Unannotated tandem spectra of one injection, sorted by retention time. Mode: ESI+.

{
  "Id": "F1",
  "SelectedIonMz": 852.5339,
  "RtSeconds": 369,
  "peak_mz": [86.0959, 104.1061, 171.0934, 173.1120, 173.1273, 176.9940, 184.0730, 185.0890, 185.1218, 230.1039, 241.0787, 271.1830, 481.1595, 481.2287, 482.2293, 518.3277, 519.3185, 540.1938, 540.3007, 541.2993, 542.2964, 738.7051, 743.2941, 776.3693],
  "ab": [5, 23, 2, 1, 2, 2, 7, 2, 2, 2, 2, 2, 2, 36, 11, 1, 2, 3, 100, 24, 4, 2, 2, 2]
}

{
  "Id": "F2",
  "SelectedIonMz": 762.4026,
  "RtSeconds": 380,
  "peak_mz": [84.0459, 108.0464, 122.0586, 124.0784, 140.0652, 152.0718, 184.0739, 185.0893, 188.0847, 220.0345, 225.0925, 239.0872, 266.2917, 276.0637, 294.0491, 306.0836, 331.1868, 368.1630, 375.3392, 391.2416, 393.2584, 394.2627, 395.2605, 438.2438, 438.3034, 500.3275, 516.3093, 517.3041, 518.3281, 543.3201, 546.3196, 563.9781, 564.3281, 565.3415, 611.2198, 756.9497],
  "ab": [4, 10, 4, 6, 7, 37, 9, 5, 9, 15, 4, 5, 6, 7, 5, 6, 4, 5, 4, 31, 40, 12, 5, 5, 11, 4, 100, 18, 6, 6, 12, 4, 18, 4, 4, 5]
}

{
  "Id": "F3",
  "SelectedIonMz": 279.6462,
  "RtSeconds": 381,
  "peak_mz": [82.9832, 86.0981, 87.0999, 98.9792, 104.1053, 105.1056, 110.9762, 112.9892, 118.9237, 124.9987, 126.0002, 132.9846, 136.9310, 137.0029, 149.0072, 154.9412, 162.9511, 167.0635, 172.9514, 180.9526, 181.0267, 184.0724, 185.0750, 190.9596, 192.9545, 198.9725, 210.0961, 210.9654, 216.9743, 219.0475, 224.1032, 228.9755, 239.9940, 240.0965, 257.1088, 258.0280],
  "ab": [4, 13, 7, 6, 19, 4, 9, 13, 9, 31, 5, 4, 9, 4, 6, 4, 7, 5, 14, 16, 26, 100, 10, 16, 11, 7, 5, 6, 12, 4, 7, 15, 5, 38, 11, 5]
}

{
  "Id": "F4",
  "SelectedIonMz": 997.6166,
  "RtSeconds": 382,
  "peak_mz": [104.1067, 184.0729, 185.0762, 480.3432, 482.3227, 502.3307, 520.3383, 521.3411, 522.3391, 542.3179],
  "ab": [1, 68, 4, 3, 7, 3, 100, 27, 5, 1]
}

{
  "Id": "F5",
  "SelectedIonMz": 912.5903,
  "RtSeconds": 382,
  "peak_mz": [136.0766, 146.9825, 154.9870, 184.0767, 209.1626, 228.0541, 338.2795, 436.2816, 460.2758, 478.3134, 479.2978, 483.2547, 484.2242, 504.3008, 542.3269, 543.3244, 544.3422],
  "ab": [4, 10, 4, 14, 5, 5, 8, 8, 7, 5, 6, 25, 5, 7, 100, 48, 10]
}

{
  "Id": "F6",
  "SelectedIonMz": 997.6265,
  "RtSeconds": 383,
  "peak_mz": [104.1060, 136.0776, 183.9870, 184.0734, 185.0773, 478.3046, 480.3094, 480.3489, 480.3813, 481.3531, 482.3182, 500.2800, 502.3362, 518.3378, 520.3431, 521.3456, 522.2572, 522.3412, 542.3289, 544.3521],
  "ab": [3, 1, 1, 94, 4, 1, 1, 2, 1, 1, 5, 2, 3, 1, 100, 22, 3, 5, 2, 1]
}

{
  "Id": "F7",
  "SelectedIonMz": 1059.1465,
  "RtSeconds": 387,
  "peak_mz": [104.0999, 105.1042, 313.2735, 483.2191, 520.3550, 521.3054, 521.3631, 534.3376, 542.1689, 542.2070, 542.3207, 542.3541, 542.4930, 543.2096, 543.3186, 543.3562, 544.2490, 544.3345, 544.3961, 545.2915, 545.3436, 545.3984, 568.3651, 623.4182, 623.4651, 799.0745, 1039.6212, 1039.6864, 1039.7943, 1040.6863, 1040.7964, 1059.1404],
  "ab": [48, 8, 3, 3, 25, 2, 6, 3, 3, 5, 88, 100, 3, 4, 27, 22, 3, 20, 9, 3, 3, 3, 3, 5, 4, 4, 3, 4, 3, 3, 3, 9]
}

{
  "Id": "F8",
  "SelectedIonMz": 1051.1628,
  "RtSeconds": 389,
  "peak_mz": [104.1037, 184.0744, 478.2913, 520.3395, 521.2916, 521.3334, 534.3523, 542.3201, 543.3235, 544.3145, 1012.5385, 1039.6646, 1040.6602, 1041.6387, 1041.6998],
  "ab": [8, 5, 8, 74, 8, 18, 6, 100, 16, 10, 5, 41, 22, 5, 8]
}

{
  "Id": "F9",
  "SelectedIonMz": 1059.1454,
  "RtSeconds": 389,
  "peak_mz": [104.1055, 240.1446, 355.2431, 520.3372, 521.3412, 536.3482, 542.1989, 542.3193, 543.1699, 543.3241, 544.3442, 545.3311, 574.2665, 694.3985, 765.3812, 1040.6536, 1051.2874],
  "ab": [22, 2, 2, 22, 4, 2, 2, 100, 2, 17, 6, 2, 2, 3, 2, 2, 2]
}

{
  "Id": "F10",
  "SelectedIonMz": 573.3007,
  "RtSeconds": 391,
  "peak_mz": [95.0833, 98.9820, 104.1041, 109.0983, 110.0323, 110.0632, 112.9896, 121.1032, 125.0008, 127.0007, 146.9798, 151.0686, 155.0082, 156.0120, 159.1203, 161.0713, 163.0583, 173.0159, 184.0363, 184.0715, 185.0775, 217.0683, 239.2339, 261.0385, 313.2695, 314.2709, 315.2796, 335.0682, 385.0947, 460.1675, 483.2357, 556.3335],
  "ab": [3, 6, 3, 4, 3, 5, 3, 4, 3, 3, 3, 3, 49, 3, 3, 3, 3, 3, 3, 16, 3, 3, 6, 4, 100, 27, 3, 7, 3, 3, 3, 4]
}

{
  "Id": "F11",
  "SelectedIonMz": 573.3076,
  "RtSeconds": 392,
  "peak_mz": [81.0602, 84.0327, 98.9809, 104.1084, 109.0173, 111.0813, 129.0990, 155.0079, 165.1620, 173.0146, 173.1352, 181.0241, 184.0707, 185.0679, 207.0552, 239.2333, 243.0216, 247.0885, 257.2500, 261.0410, 270.1221, 313.2726, 314.2745, 315.2811, 335.0766, 336.1034, 401.2870, 480.3591],
  "ab": [3, 2, 6, 3, 3, 2, 2, 24, 5, 6, 2, 4, 23, 4, 2, 5, 3, 2, 3, 3, 3, 100, 17, 5, 5, 2, 2, 3]
}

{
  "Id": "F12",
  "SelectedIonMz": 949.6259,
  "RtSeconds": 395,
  "peak_mz": [104.1049, 184.0730, 185.0781, 186.0808, 313.2692, 454.3024, 476.2739, 478.3290, 479.3356, 494.3229, 496.3420, 497.3425, 498.2549, 498.3461, 518.3256],
  "ab": [1, 100, 5, 1, 2, 2, 1, 3, 1, 2, 82, 21, 2, 3, 2]
}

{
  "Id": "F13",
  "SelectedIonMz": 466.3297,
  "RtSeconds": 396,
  "peak_mz": [61.9690, 85.0297, 86.0950, 87.0884, 98.9828, 104.1052, 105.1041, 124.9990, 166.0588, 181.0254, 184.0710, 185.0771, 203.1230, 213.0031, 224.1023, 233.2164, 240.1033, 274.9628, 309.3007, 466.3355],
  "ab": [4, 5, 19, 5, 14, 68, 9, 42, 8, 47, 100, 12, 4, 4, 4, 4, 16, 4, 4, 16]
}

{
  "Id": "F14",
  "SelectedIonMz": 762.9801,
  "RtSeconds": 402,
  "peak_mz": [104.1063, 105.1144, 184.0712, 213.1643, 459.2433, 478.3336, 496.3271, 496.3618, 497.3424, 510.3490, 511.3535, 515.2600, 515.3148, 515.8182, 518.3187, 519.3133, 762.9770],
  "ab": [100, 2, 3, 3, 5, 5, 9, 4, 4, 7, 3, 2, 6, 2, 47, 10, 6]
}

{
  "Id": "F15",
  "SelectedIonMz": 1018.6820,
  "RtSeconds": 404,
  "peak_mz": [104.1062, 105.1109, 184.0715, 185.0735, 339.2815, 459.2389, 460.2406, 478.3250, 479.3345, 480.3215, 496.2413, 496.3390, 497.2885, 497.3419, 499.3420, 504.2770, 504.3426, 505.3196, 511.3608, 518.3164, 519.3220, 520.3410, 521.3656, 522.2380, 522.3531, 523.3594, 524.3581, 536.3665, 542.3210, 544.3363, 625.4480, 1015.5850, 1015.6651, 1016.6519, 1016.7010, 1018.6896],
  "ab": [22, 3, 85, 5, 2, 3, 2, 4, 2, 2, 2, 100, 2, 29, 2, 2, 4, 2, 2, 28, 14, 10, 2, 2, 70, 18, 2, 2, 2, 10, 3, 2, 5, 2, 3, 11]
}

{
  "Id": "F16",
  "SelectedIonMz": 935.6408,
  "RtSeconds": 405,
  "peak_mz": [86.0926, 104.1066, 105.1118, 153.0995, 184.0741, 185.0747, 438.2832, 454.2965, 459.2669, 460.2802, 478.3271, 479.3433, 480.3054, 480.3334, 496.2433, 496.3409, 497.2830, 497.3407, 498.3445, 502.2853, 544.3214, 546.3366],
  "ab": [1, 14, 1, 1, 20, 4, 1, 1, 1, 3, 3, 2, 2, 1, 2, 100, 2, 27, 5, 3, 2, 1]
}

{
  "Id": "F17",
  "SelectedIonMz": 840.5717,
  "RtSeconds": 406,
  "peak_mz": [86.0941, 104.1049, 146.9593, 146.9799, 155.0171, 339.2914, 459.2426, 483.2482, 485.2631, 486.2695, 518.3172, 519.3322, 542.3205, 543.3240, 544.2299, 544.3365, 545.3400, 546.3486, 547.3378],
  "ab": [1, 3, 2, 10, 1, 3, 1, 2, 33, 12, 3, 1, 13, 4, 3, 100, 28, 3, 1]
}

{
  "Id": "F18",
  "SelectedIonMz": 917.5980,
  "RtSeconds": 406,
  "peak_mz": [104.1099, 111.0789, 155.0168, 167.9713, 170.0627, 184.0802, 216.0625, 245.1157, 284.2880, 339.2347, 339.2898, 340.2899, 417.2367, 419.2699, 426.1275, 426.1517, 438.2967, 439.2987, 441.3211, 461.3000, 462.3021, 463.3002, 480.3139, 481.3065, 482.2620, 482.3236, 485.2599, 496.3383, 520.3403, 533.2327, 542.3203, 544.3250, 578.1583],
  "ab": [7, 5, 5, 5, 5, 4, 12, 6, 8, 4, 64, 9, 5, 12, 5, 5, 38, 13, 5, 5, 16, 12, 100, 19, 33, 10, 7, 11, 5, 6, 5, 13, 5]
}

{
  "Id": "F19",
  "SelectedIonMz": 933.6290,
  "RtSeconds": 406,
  "peak_mz": [104.1061, 184.0752, 185.0719, 341.2099, 438.3188, 478.3285, 496.3404, 497.3400, 498.3433, 499.3524],
  "ab": [8, 13, 1, 4, 1, 3, 100, 29, 6, 1]
}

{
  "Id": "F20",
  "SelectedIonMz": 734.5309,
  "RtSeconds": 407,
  "peak_mz": [142.0227, 155.0155, 155.0786, 184.0769, 198.0525, 221.2285, 240.0248, 266.2823, 267.2841, 279.2306, 284.2954, 285.2995, 364.2611, 395.2514, 410.2837, 420.2885, 421.2900, 437.1804, 438.1994, 438.2369, 438.2988, 439.2435, 439.3017, 440.3048, 441.2910, 505.1720, 578.2001, 622.0112],
  "ab": [3, 7, 2, 10, 4, 2, 2, 38, 10, 1, 19, 5, 3, 3, 1, 26, 10, 2, 3, 4, 100, 2, 30, 7, 2, 2, 1, 1]
}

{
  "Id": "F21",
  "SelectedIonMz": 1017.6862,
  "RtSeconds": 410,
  "peak_mz": [104.1050, 136.0743, 155.0027, 184.0710, 232.1645, 482.3575, 494.3301, 496.3388, 497.3449, 498.3561, 504.3052, 522.3534, 523.2835, 523.3553, 524.2911, 524.3580, 536.3702, 544.3467, 625.4415, 1017.6849],
  "ab": [22, 2, 2, 17, 2, 3, 5, 90, 26, 5, 4, 100, 2, 23, 3, 8, 3, 6, 3, 25]
}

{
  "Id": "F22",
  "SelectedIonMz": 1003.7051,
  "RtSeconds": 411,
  "peak_mz": [104.1068, 105.1113, 184.0724, 480.3464, 481.3523, 482.3595, 483.3633, 484.3645, 504.3441, 522.3559, 523.3596, 524.3594, 585.4605, 1001.6811, 1003.7069],
  "ab": [16, 2, 4, 6, 2, 100, 28, 4, 2, 62, 17, 2, 2, 3, 18]
}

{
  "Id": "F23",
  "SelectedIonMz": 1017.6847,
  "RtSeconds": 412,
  "peak_mz": [104.1070, 106.1139, 184.0812, 211.1349, 258.1171, 314.2689, 420.2717, 480.3365, 482.3598, 483.3683, 496.3364, 497.3407, 502.3217, 504.2997, 504.3380, 505.3429, 522.3607, 523.3712, 524.3546, 544.2947, 544.3411, 545.3438, 599.4594, 672.3212, 1003.7145, 1017.6965],
  "ab": [100, 6, 12, 7, 6, 5, 6, 13, 10, 13, 66, 32, 7, 8, 22, 14, 86, 9, 7, 7, 12, 10, 6, 6, 6, 17]
}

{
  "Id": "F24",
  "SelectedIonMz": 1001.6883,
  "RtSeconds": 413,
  "peak_mz": [104.1071, 184.0719, 240.1031, 480.2212, 480.3450, 481.2816, 481.3481, 482.3594, 483.3651, 484.3709, 494.3564, 502.3246, 503.3291, 504.3474, 518.3179, 519.3242, 520.3382, 522.2410, 522.3550, 523.3588, 524.3614, 536.3765, 544.3362, 583.4416, 584.4536, 625.4531, 626.4671, 999.6920, 1001.6925],
  "ab": [16, 6, 1, 1, 96, 2, 27, 36, 9, 2, 1, 5, 2, 4, 2, 1, 5, 1, 100, 29, 5, 1, 3, 2, 1, 2, 1, 2, 31]
}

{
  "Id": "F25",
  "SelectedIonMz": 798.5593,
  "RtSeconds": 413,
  "peak_mz": [86.0958, 87.0998, 104.1056, 105.1077, 184.0626, 282.0148, 443.1501, 443.2530, 444.1750, 444.2533, 445.2654, 446.2703, 481.3459, 485.2200, 502.2119, 502.3245, 503.2648, 503.3274, 503.4301, 504.3408, 505.3493],
  "ab": [2, 1, 35, 1, 2, 1, 2, 54, 1, 7, 5, 3, 1, 1, 3, 100, 2, 24, 1, 22, 7]
}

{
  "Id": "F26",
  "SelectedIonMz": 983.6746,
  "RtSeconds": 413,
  "peak_mz": [86.0945, 104.1068, 105.1104, 443.2539, 444.2569, 445.2635, 462.3334, 480.3429, 481.3430, 483.3614, 494.3662, 495.3618, 496.3287, 496.3582, 502.3248, 503.2351, 503.3304, 504.3393, 505.3394, 506.3377, 522.3568, 583.4459, 981.6669, 983.6674],
  "ab": [3, 38, 5, 15, 2, 2, 1, 12, 4, 1, 3, 1, 1, 1, 100, 1, 25, 13, 7, 1, 2, 2, 11, 4]
}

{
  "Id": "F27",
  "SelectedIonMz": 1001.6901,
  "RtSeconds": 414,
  "peak_mz": [101.0696, 104.0575, 104.1067, 105.1082, 146.9799, 184.0766, 185.0797, 226.0807, 421.1941, 443.2535, 444.2715, 480.2431, 480.3456, 481.3509, 482.3481, 484.3820, 494.3365, 497.3547, 502.3253, 503.3230, 504.3338, 505.3636, 518.3143, 520.3412, 521.3162, 522.3552, 523.3602, 524.3546, 525.3472, 544.3423, 583.4482, 625.2657, 637.3713, 638.3804, 999.6860, 1001.6852],
  "ab": [2, 2, 44, 3, 2, 10, 2, 2, 2, 3, 4, 3, 100, 25, 10, 2, 3, 2, 18, 6, 3, 2, 5, 17, 5, 68, 25, 5, 2, 6, 5, 2, 2, 2, 2, 12]
}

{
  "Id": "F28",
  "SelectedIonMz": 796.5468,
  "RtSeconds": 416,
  "peak_mz": [104.1060, 174.1514, 184.0576, 263.2372, 313.2650, 341.0625, 365.3043, 443.2094, 443.2518, 444.2148, 444.2589, 445.2672, 473.1140, 502.3263, 503.3294, 503.5107, 504.2953, 504.3395, 506.3318, 554.7738],
  "ab": [23, 2, 2, 2, 2, 2, 2, 4, 37, 3, 7, 5, 2, 100, 26, 2, 3, 14, 2, 2]
}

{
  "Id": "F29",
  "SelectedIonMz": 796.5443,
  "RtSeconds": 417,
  "peak_mz": [104.1080, 166.0432, 313.2758, 321.2037, 343.9259, 443.1908, 443.2583, 444.2635, 447.2794, 502.3249, 503.2485, 503.3332, 504.3406, 504.3846, 653.3507],
  "ab": [25, 5, 6, 4, 5, 6, 54, 9, 5, 100, 5, 12, 17, 5, 5]
}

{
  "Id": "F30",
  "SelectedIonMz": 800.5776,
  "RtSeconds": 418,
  "peak_mz": [104.1077, 140.0700, 157.0869, 243.1277, 264.1384, 288.8538, 351.8576, 354.2000, 443.2157, 443.2507, 445.2653, 460.1966, 483.2589, 502.2551, 502.3235, 503.3240, 504.3243, 507.2672, 508.2763, 516.2053],
  "ab": [18, 6, 5, 5, 8, 5, 5, 5, 9, 45, 11, 5, 8, 8, 100, 36, 12, 16, 6, 5]
}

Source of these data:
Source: Mus musculus
MS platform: maXis
Preparation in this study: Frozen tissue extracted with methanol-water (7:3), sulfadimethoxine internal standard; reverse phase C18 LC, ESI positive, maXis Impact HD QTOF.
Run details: method: C18 reverse phase, ESI positive, maXis Impact HD; extract: methanol-water (7:3); treatment: vehicle gavage; material: stomach; background: antibiotic treated (ampicillin, vancomycin, neomycin, metronidazole); health: healthy
Data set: Antibiotic Mice All Tissue
Accession: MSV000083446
